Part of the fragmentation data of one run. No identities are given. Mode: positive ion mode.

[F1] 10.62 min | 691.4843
abundant, above 25% of base peak | 327.0779 439.2044 453.2222 565.3474 566.3463 579.3596 691.4824
less abundant, 5-25% | 251.0453 328.0786 424.1439 440.2080 454.2243 523.4715 551.3483 567.3453 575.5055 580.3596 593.3716 689.5338
low abundance, below 5% | 200.1082 210.1430 219.1744 259.2376 295.1730 312.2887 346.2540 377.1812 421.3597 455.2271 467.2345 524.4731 568.3492 576.4949 577.4407 655.9767 689.6326

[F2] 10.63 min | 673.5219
abundant, above 25% of base peak | 177.0884 193.1212 265.1767 337.2345 338.2388 497.3808
less abundant, 5-25% | 177.1242 178.0909 194.1259 251.1619 253.0761 266.1850 337.3068 353.2614 425.3236 426.3279 498.3833 575.5070 673.5269
low abundance, below 5% | 191.1030 213.1447 249.1479 263.2357 295.2287 301.2986 309.2098 326.2057 354.3054 395.2605 403.4396 409.3407 429.2946 612.4945 670.5159 670.6033 671.5032

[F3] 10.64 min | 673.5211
abundant, above 25% of base peak | 177.0897 193.1192 265.1772 337.2354
less abundant, 5-25% | 178.0914 338.2391 425.3209 497.3792 499.4052 575.5039 670.5035 671.5134 673.5287
low abundance, below 5% | 209.1545 239.2377 249.1435 251.0962 261.1104 266.1769 281.1634 281.2102 301.1692 317.2095 353.2622 354.2821 355.2537 357.0858 397.1473 409.3042 429.2861 498.3793 499.3772 652.6490 670.7546 671.5914 671.6224

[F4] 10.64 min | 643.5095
abundant, above 25% of base peak | 177.0872 193.1190 337.2326 497.3770
less abundant, 5-25% | 173.0950 265.1761 313.2684 338.2370 355.2479 365.1936 377.3171 498.3882 515.3966 641.5135
low abundance, below 5% | 167.9986 191.1019 193.0592 194.1246 231.0930 233.0966 240.1236 282.1841 314.2899 315.2265 345.1663 347.2158 353.2626 354.2669 355.3295 363.3458 391.2143 393.3136 431.3643 611.4744 624.4410 641.6674

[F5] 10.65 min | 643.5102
abundant, above 25% of base peak | 177.0894 193.1192 337.2342 497.3823 498.3809
less abundant, 5-25% | 178.0876 209.1548 338.2341 351.2518 353.2646 365.1951 366.1964 641.4689 641.5109
low abundance, below 5% | 177.8377 179.1042 202.1574 203.0598 235.1738 253.0706 263.1928 269.1890 280.2607 293.1656 299.1532 307.2516 313.2945 354.2705 377.2133 377.3210 457.2174 493.4223 509.4586 608.1027 609.4567 628.5087

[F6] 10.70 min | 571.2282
abundant, above 25% of base peak | 404.2429 405.2487
less abundant, 5-25% | 167.9942 181.0480 199.1508 201.1634 218.1394 232.1497 235.2093 236.0616 242.1701 256.1119 266.2676 310.3127 365.1266 403.6603 404.3141 406.2361 406.3686 553.4413 568.4691 568.5692 569.4686
low abundance, below 5% | 271.1901 343.3284 349.2925 487.2820 515.3998 528.2740 531.4604 543.9642 554.7852 569.5102

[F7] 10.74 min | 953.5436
abundant, above 25% of base peak | 563.2263 564.2288 619.2897 675.3489 731.4138
less abundant, 5-25% | 415.1823 472.2460 565.2328 620.2964 621.2893 621.3162 676.3507 732.4186 823.4285
low abundance, below 5% | 205.1189 219.1183 287.1521 296.1636 305.1920 321.1249 369.1573 409.3862 415.1378 471.2267 527.2992 675.5532 680.5593 683.3997 711.2650 712.2945 733.4190 767.3503 788.4816 824.4126 825.8491 879.4689

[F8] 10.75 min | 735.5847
abundant, above 25% of base peak | 391.2611 392.2614 409.2688
less abundant, 5-25% | 209.1334 233.1296 251.1361 279.1360 297.1435 298.1486 340.1407 363.2602 393.2608 465.3262 467.2257 521.3898 521.4327 522.3909 523.4410 540.4131 623.4601 652.5279 732.4356 733.4146 735.5947
low abundance, below 5% | 336.2788 366.1924 392.6503 493.3892 519.3488 530.3762 539.3981 551.3195 570.3140 607.3989 624.4623 651.5132

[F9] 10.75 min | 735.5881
abundant, above 25% of base peak | 391.2581 392.2619
less abundant, 5-25% | 279.1394 297.1580 363.2671 409.2707 511.3293 521.3888 522.4073 539.4064 623.4591 651.5272 652.5317 732.4251 733.4152 735.5894
low abundance, below 5% | 202.1249 205.1294 238.0989 250.1129 251.0446 251.1499 280.1364 327.0822 393.2558 427.2773 453.2232 476.3901 476.4579 495.3983 541.4279 577.4487 578.4779 653.5388 691.5124 731.4058

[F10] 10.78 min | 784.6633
abundant, above 25% of base peak | 309.2790
less abundant, 5-25% | 310.2802
low abundance, below 5% | 184.0766 219.1751 307.2625 311.2852 563.2212 691.4666

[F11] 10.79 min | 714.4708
abundant, above 25% of base peak | 523.4712 714.4698
less abundant, 5-25% | 195.0030 299.2568 524.4729 525.4816
low abundance, below 5% | 183.1121 199.0783 200.1539 224.1169 241.1831 248.2117 309.2777 329.0887 339.2158 398.2961 430.3640 461.4453 475.2326 497.2126 515.4049 563.4624 567.3362 568.3546 573.4752 581.3627 594.5258 602.5308 620.1238 646.4313 662.6199 694.4910 698.5236 711.4633 711.5884 711.6224

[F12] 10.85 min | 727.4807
abundant, above 25% of base peak | 727.4768
less abundant, 5-25% | 706.5013 725.4647
low abundance, below 5% | 186.1322 188.1525 205.0838 205.1211 209.1320 217.1872 233.0710 240.2489 251.1837 255.1927 271.1115 318.2266 329.2551 341.2234 353.2127 395.1013 425.8562 442.0945 453.2147 489.2786 508.3405 534.3508 560.5906 580.3757 599.4518 603.5372 661.4626 677.9805 685.9916 693.5301 707.4969 709.5021 725.5488

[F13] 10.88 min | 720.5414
abundant, above 25% of base peak | 195.0036 608.4144 705.5002 720.5401
less abundant, 5-25% | 324.1431 453.2217 496.2928 497.2926 523.4720 548.3961 549.3920 579.3610 609.4206 703.4814 706.5049
low abundance, below 5% | 196.0037 197.0066 260.1298 306.1373 372.2560 418.2576 436.2681 475.2397 524.4759 545.4489 546.4658 566.3997 580.3674 603.5308 610.4177 678.5169 704.4935 717.4774 717.5452 718.4858 718.5604

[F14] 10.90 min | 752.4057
abundant, above 25% of base peak | 709.3804 710.3831 711.3779
less abundant, 5-25% | 565.3450 579.3569 691.4855 692.4824 712.3780 713.3791
low abundance, below 5% | 439.2042 453.2174 566.3477 580.3608 693.3567 693.4885 713.4700

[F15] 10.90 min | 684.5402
abundant, above 25% of base peak | 221.0453 239.0554
less abundant, 5-25% | 193.0534 195.0673 223.0672 224.1034 225.1513 239.1220 241.0659 257.0676 258.0627 295.1185 305.1808 328.2465 341.3066 440.1996 491.2498 497.4091 650.5009 651.5403 655.6680 680.8289 681.7655 682.5603
low abundance, below 5% | 185.0922 212.0624 221.0142 231.0956 257.1484 329.0528 330.3184 381.1413 429.0976 447.0038 541.3347 625.5639

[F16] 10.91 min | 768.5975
abundant, above 25% of base peak | 195.0059 238.0632 250.1478 276.1262 278.1420 284.1521 312.1436 327.0799 341.1147 350.1925 405.1344 424.2708 425.2665 426.2714 442.2799 452.3348 453.2129 480.3301 554.4047 555.4038 579.3615 580.3604 581.3505 587.3256 597.4989 705.5024 706.5007 707.5045 727.4871 728.5024 766.5705 766.6095 768.5915
less abundant, 5-25% | 249.0701 481.3320 589.3290

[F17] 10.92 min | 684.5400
abundant, above 25% of base peak | 221.0451 239.0551
less abundant, 5-25% | 193.0530 196.0725 211.0939 222.0476 223.0459 240.0606 257.0654 341.1818 341.3027
low abundance, below 5% | 195.0717 219.1378 231.1469 241.0649 251.2038 254.1133 259.2180 269.1035 291.1860 295.1083 333.1713 361.1958 429.0870 429.2617 464.4278 468.7671 515.4934 537.4625 580.6824 590.5300 603.5284 619.5266 649.5793 681.5424 681.8005

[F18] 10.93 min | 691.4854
abundant, above 25% of base peak | 453.2197 565.3441 577.3702 689.4967 691.4844
less abundant, 5-25% | 327.0771 439.2030 454.2198 523.4698 566.3561 578.3773 579.3544 580.3612
low abundance, below 5% | 239.2315 266.1364 328.0797 360.3612 377.1893 440.2087 455.2342 465.2471 527.3427 528.3436 567.3461 575.5084 578.4211

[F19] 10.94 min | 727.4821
abundant, above 25% of base peak | 727.4799
less abundant, 5-25% | 725.4633
low abundance, below 5% | 195.0684 205.1042 295.0743 317.2171 325.2092 418.2942 427.3223 443.2950 454.2151 535.3112 557.3585 557.9686 579.3560 580.3505 580.3848 581.3715 589.5324 594.3742 603.0732 611.5436 614.1945 630.3805 631.4782 701.3972 706.5214 707.5055 709.5043 711.3963 711.6281 712.5634 714.4580 723.5671 724.7604 725.5603

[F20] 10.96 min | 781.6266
abundant, above 25% of base peak | 244.1327 246.1460 290.1372 318.1313 336.1443 337.1448
less abundant, 5-25% | 178.0783 184.0798 191.1009 193.0456 195.1717 247.1483 247.1666 263.2356 264.1165 274.1422 291.1425 292.1513 306.1460 308.1455 309.1530 309.2773 310.2787 316.1126 334.1290 356.0797 392.2127 401.2307 465.2881 468.3719 485.2932 672.4307 713.4620 722.5622 727.4874 778.6476

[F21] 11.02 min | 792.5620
abundant, above 25% of base peak | 788.5883 789.6150 790.5800 792.5645
less abundant, 5-25% | 189.1299 237.0847 248.9374 249.1860 268.9494 283.1586 311.2899 327.0843 333.1333 353.2911 356.2113 377.3219 381.3501 423.3566 425.2802 462.3633 524.4673 548.3971 619.4042 658.5785 705.4954 705.5373 707.3727 722.5948 727.4889 729.5157 731.3853 731.5427 732.5564 770.6632 789.5449 790.3959

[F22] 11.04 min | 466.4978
abundant, above 25% of base peak | 466.4992
less abundant, 5-25% | 213.1856 230.2489 265.1716 298.3071 300.7161 302.2357 331.2086
low abundance, below 5% | 205.0887 354.1034 375.1944 383.1292 428.3744 441.0587 464.4109

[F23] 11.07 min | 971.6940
abundant, above 25% of base peak | 968.7234 971.6904
less abundant, 5-25% | 183.1227 218.1067 314.1074 319.2117 329.2060 336.2528 349.1295 377.1682 383.3018 384.3150 425.2687 495.2430 517.3747 597.4932 599.5018 609.4492 611.4955 619.4169 622.3569 670.5098 773.0714 778.5807 840.6132 883.7640 889.6771 937.6612 957.4456 967.7402 967.8804 968.4400 968.6413 969.7020 969.7392 969.7987

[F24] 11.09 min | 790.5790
abundant, above 25% of base peak | 790.5765
less abundant, 5-25% | 433.3087 607.3873 678.4504 705.5070 706.5018 707.5059 727.4742 786.5548 786.5849 787.5797 788.5716
low abundance, below 5% | 184.0719 210.1374 211.0676 250.2224 262.2161 277.2822 283.2599 297.2804 306.2137 342.2449 374.1729 376.1636 383.1372 385.2443 391.3224 403.3026 452.1492 500.2963 568.5574 579.3557 642.3564 729.5252 736.5214 787.8241

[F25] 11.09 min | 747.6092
abundant, above 25% of base peak | 745.5952 747.6066
less abundant, 5-25% | 195.0014 227.1966 279.0764 305.0915 453.2081 579.3577 691.4944 692.4742 703.4964 705.5026 706.5048
low abundance, below 5% | 223.1468 278.0601 292.1671 329.2787 348.1471 386.1982 445.3658 466.3846 478.2553 525.4684 539.2126 565.3381 574.3980 575.5202 618.3975 631.5579 645.5446 709.3790 712.5075 729.4752 729.5892 731.5552 743.5125

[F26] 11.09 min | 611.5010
abundant, above 25% of base peak | 333.2025
less abundant, 5-25% | 229.1586 253.2011 260.0790 277.1418 279.1599 285.0080 301.0565 309.2679 313.2806 317.1884 330.2072 335.1786 335.2261 336.1818 344.9666 362.1881 411.3633 429.2480 433.3057 445.3995 487.2084 495.4380 505.3524 507.1416 553.4166 555.9392 580.3033 593.3314 595.2759 608.4800 608.6103 609.2946 609.4163 609.4567 609.6326

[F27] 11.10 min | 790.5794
abundant, above 25% of base peak | 790.5790
less abundant, 5-25% | 184.0747 267.1604 333.1494 381.2626 433.3029 445.2770 579.3563 705.5112 727.4893 728.4756 787.5893 788.6071
low abundance, below 5% | 192.0120 235.0978 262.2561 279.0853 283.2703 287.1344 305.1619 342.2291 359.2282 393.3109 446.2674 482.3957 487.4462 505.3553 577.4172 589.5096 679.4631 705.4244 706.4987 724.5673 729.4841 733.6420 786.5617

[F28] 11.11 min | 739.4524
abundant, above 25% of base peak | 309.2790 739.4497
less abundant, 5-25% | 183.0361 186.1227 188.0898 198.9777 231.1917 233.1634 233.9467 259.1361 331.1570 331.1919 334.1909 434.2747 450.2881 464.2664 472.2974 475.2268 533.3378 551.5217 565.3413 568.3519 575.5026 579.3601 598.3042 605.4995 624.4503 648.5805 692.4623 693.4886 719.5162 735.4369 735.5547 736.6051 737.5348 737.6799

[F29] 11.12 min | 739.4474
abundant, above 25% of base peak | 198.9745 309.2773 739.4490
less abundant, 5-25% | 176.9940 177.1634 189.0956 224.1712 251.0826 259.0348 263.2155 267.1354 271.1641 273.1015 287.1984 309.2257 310.2950 312.3446 319.2261 352.1780 364.3415 391.2641 392.2584 427.2470 439.0381 467.3781 475.2398 499.3257 513.3237 523.0103 592.4532 631.5243 701.9893 735.6032 736.5257 736.5811 737.5153

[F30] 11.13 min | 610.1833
abundant, above 25% of base peak | 239.0939 266.9961 285.0095 299.0608 355.0691 356.0704 357.0658 400.9832
less abundant, 5-25% | 221.0839 223.0788 225.0404 268.0010 268.9794 281.0497 282.0495 286.0139 287.0050 300.0631 301.0606 303.0166 333.1990 344.9734 345.9762 358.0686 359.0312 373.0837 401.9867 415.0353 416.0363 418.9941 419.9962 420.9939
low abundance, below 5% | 241.0906 270.9781 326.9663 339.0456

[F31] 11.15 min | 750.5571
abundant, above 25% of base peak | 579.3589 705.4949 706.4978 706.5407 747.5543 747.6057 748.5950
less abundant, 5-25% | 193.1207 197.0526 216.1074 234.9501 245.1051 305.0960 319.1870 327.1680 351.0859 425.3816 426.3183 453.2238 517.5273 565.3411 574.4923 581.3596 593.3758 691.4724 693.5883 694.5004 707.4960 709.3707 710.3887 711.3746 746.5999 746.6353 748.5553 748.6431 748.7055

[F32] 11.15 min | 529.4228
abundant, above 25% of base peak | 497.3947 498.4010 529.4221
less abundant, 5-25% | 191.1006 247.0874 279.1203 301.1420 459.2525 463.9488 481.3043 515.4074
low abundance, below 5% | 464.4158 499.3954 526.4349 526.5163

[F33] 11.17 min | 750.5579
abundant, above 25% of base peak | 579.3582 705.5066 706.5005
less abundant, 5-25% | 175.1112 191.1154 191.1439 193.0620 205.0243 216.1118 227.1247 260.2141 300.2357 305.0943 306.0972 327.0942 379.2265 439.2044 449.3631 454.2152 455.2531 460.3937 502.4080 565.3394 581.3575 603.3319 615.4641 621.4034 631.5511 691.3949 691.4889 692.4965 695.3204 703.4404 709.3847 746.6056 747.6060

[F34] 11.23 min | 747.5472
abundant, above 25% of base peak | 305.0927 433.3160 579.3610 580.3677 593.3749 705.5032 706.5060 732.3010 745.6017
less abundant, 5-25% | 183.0431 203.0304 245.1586 279.0799 306.0908 352.1227 383.1379 415.2179 436.2271 453.2175 499.1789 524.2986 566.3492 578.5330 604.5410 622.4522 649.5258 657.4620 683.9662 730.5909 733.5075 744.1786 744.6187 744.6882 744.7498 745.5320 745.6619

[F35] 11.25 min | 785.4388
abundant, above 25% of base peak | 727.4854 728.4854
less abundant, 5-25% | 195.0068 201.1670 211.0667 351.1971 368.2122 468.3794 480.3296 481.3249 483.3400 501.3567 705.5031 728.7487 729.4854 783.5569
low abundance, below 5% | 184.0665 210.0752 257.0870 317.1909 327.1609 346.1839 378.2241 452.3304 504.3462 505.3534 507.3446 565.3471 613.5245 678.9644 727.6827 742.4992 766.5889 768.4780 781.4626 782.2388

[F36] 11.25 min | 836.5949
abundant, above 25% of base peak | 579.3447 580.3596 705.4921 706.4977 707.5087 833.6664
less abundant, 5-25% | 292.1807 300.2773 313.1875 334.1177 369.1371 387.3523 388.1237 395.1114 409.2577 413.2286 453.2672 454.3345 460.3395 462.2763 579.3856 610.3965 622.2426 629.3355 652.6003 654.5284 655.5431 666.6140 718.4644 802.3969 803.6381 815.7079 817.4102 834.5109 834.6101 834.6480

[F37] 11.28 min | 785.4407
abundant, above 25% of base peak | 727.4813 728.4843
less abundant, 5-25% | 184.0689 256.0834 279.1216 294.9910 309.2834 323.2836 337.3097 343.2138 350.2027 422.2440 431.3506 439.2979 445.2959 453.2118 454.3445 467.3591 480.3265 481.3466 565.3503 579.3819 705.4924 706.5444 720.6205 726.4529 729.4875 733.9949 734.4178 738.1292 748.3902 781.5448 782.8592 783.0353 783.5416
low abundance, below 5% | 783.6558

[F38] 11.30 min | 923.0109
abundant, above 25% of base peak | 217.1051 923.0207
less abundant, 5-25% | 99.0525 203.1601 217.1371 217.1591 218.1047 229.1207 257.2297 261.1976 325.1450 355.0675 445.1042 457.3247 591.2604 611.4657 642.2508 667.0372 789.9767 801.5041 853.6667 860.7730 918.5885 919.5764 920.7238
low abundance, below 5% | 219.1075 262.1794 356.0721 498.3319 537.3419 565.9730 577.5100 641.2751 647.2335 677.3094 770.0048

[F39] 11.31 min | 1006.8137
abundant, above 25% of base peak | 309.2795 310.2809 311.2929
less abundant, 5-25% | 205.1057 253.1045 268.2672 273.2535 283.0479 312.2668 312.2926 324.2617 339.1797 340.2977 346.2001 371.2438 391.1516 505.3092 591.2977 593.4544 602.4237 616.4883 633.5153 651.5618 676.9672 720.5208 721.2687 751.5046 762.6226 866.6381 921.7899 945.6870 967.6297 974.7081 1003.7238 1004.6652 1005.1613

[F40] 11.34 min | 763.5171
abundant, above 25% of base peak | 579.3565 705.5010 706.5027
less abundant, 5-25% | 177.1164 186.1293 453.2220 495.2652 551.3220 580.3711 581.3549 607.5685 608.2610 642.4317 648.2814 657.4703 663.3113 664.3162 665.3096 666.3307 666.3557 705.3706 705.4335 707.5118 721.3700 737.4990
low abundance, below 5% | 439.2155 459.2364 481.2755 496.3374 580.4481 600.4943 609.2644 650.2816 664.4595 683.3322 697.3142

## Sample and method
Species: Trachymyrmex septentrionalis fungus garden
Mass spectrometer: maXis
Method: C18 reversed phase, ESI, maXis Q-TOF
Material: fungus garden
Extract: dichloromethane/methanol
Data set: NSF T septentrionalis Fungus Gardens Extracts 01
